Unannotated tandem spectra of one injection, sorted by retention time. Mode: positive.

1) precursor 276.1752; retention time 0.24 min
Ion m/z	intensity %
60.056	100
132.958	7
186.969	5
216.994	36
252.971	5

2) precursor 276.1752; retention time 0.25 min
Ion m/z	intensity %
58.066	6
60.056	100
157.946	9
216.994	33

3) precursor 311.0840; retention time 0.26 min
Ion m/z	intensity %
60.056	7
84.960	30
92.050	4
96.922	19
98.919	6
112.896	100
114.894	8
116.998	5
131.001	11
156.077	8
208.919	5
251.043	16
283.761	5
311.080	8

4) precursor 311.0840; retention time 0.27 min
Ion m/z	intensity %
58.027	3
58.066	4
60.056	4
80.948	9
82.945	4
84.960	19
96.922	21
98.919	8
98.987	4
108.045	4
112.896	100
114.893	4
121.017	3
131.001	4
149.012	3
156.076	3
164.135	3
205.050	4
208.919	6
226.929	9
250.803	4
250.941	4
251.043	6
268.951	8
311.081	6

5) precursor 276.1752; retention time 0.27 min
Ion m/z	intensity %
58.066	7
60.056	100
62.025	4
70.066	5
80.948	11
84.960	10
96.922	8
112.896	13
113.071	6
114.894	6
147.024	7
157.945	8
216.993	20
235.010	6
252.974	8

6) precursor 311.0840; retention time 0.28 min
Ion m/z	intensity %
60.056	8
62.004	3
80.948	12
82.945	4
84.960	20
92.050	3
96.922	25
98.919	7
98.987	4
112.896	100
114.893	9
143.002	3
154.019	3
156.077	4
163.038	3
208.919	3
226.930	6
239.892	2
250.801	6
250.941	4
251.044	9
268.952	6

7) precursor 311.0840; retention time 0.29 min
Ion m/z	intensity %
60.056	6
63.013	3
80.949	16
82.945	9
84.960	25
96.922	31
98.919	11
108.045	4
110.997	3
112.896	100
114.893	12
131.001	10
140.904	3
141.833	3
143.951	4
144.992	4
145.017	7
149.012	4
156.013	3
157.017	4
163.038	6
191.022	4
208.920	8
226.930	11
250.800	6
250.940	5
251.043	16
268.951	7

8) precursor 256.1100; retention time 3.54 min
Ion m/z	intensity %
57.071	15
69.071	14
70.066	6
83.086	5
114.072	100
130.981	4
173.158	4

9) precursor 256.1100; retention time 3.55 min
Ion m/z	intensity %
57.071	19
67.016	2
69.067	3
69.070	13
70.066	3
71.030	2
114.072	100
129.046	3
229.253	3

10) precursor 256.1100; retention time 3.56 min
Ion m/z	intensity %
57.071	12
69.071	12
70.066	3
71.935	2
83.086	3
113.076	2
114.072	100
159.831	2
184.965	2

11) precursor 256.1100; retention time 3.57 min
Ion m/z	intensity %
57.071	15
69.070	15
83.086	3
94.983	2
113.076	4
114.072	100
185.910	2

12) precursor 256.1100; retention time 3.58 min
Ion m/z	intensity %
55.983	5
57.071	17
66.909	6
69.071	14
114.072	100
200.077	5

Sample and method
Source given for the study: chemicals
Acquired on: Q Exactive Plus
Dose: 10 uM
Material: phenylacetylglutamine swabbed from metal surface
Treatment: wipe 5 sec, two swabs
Data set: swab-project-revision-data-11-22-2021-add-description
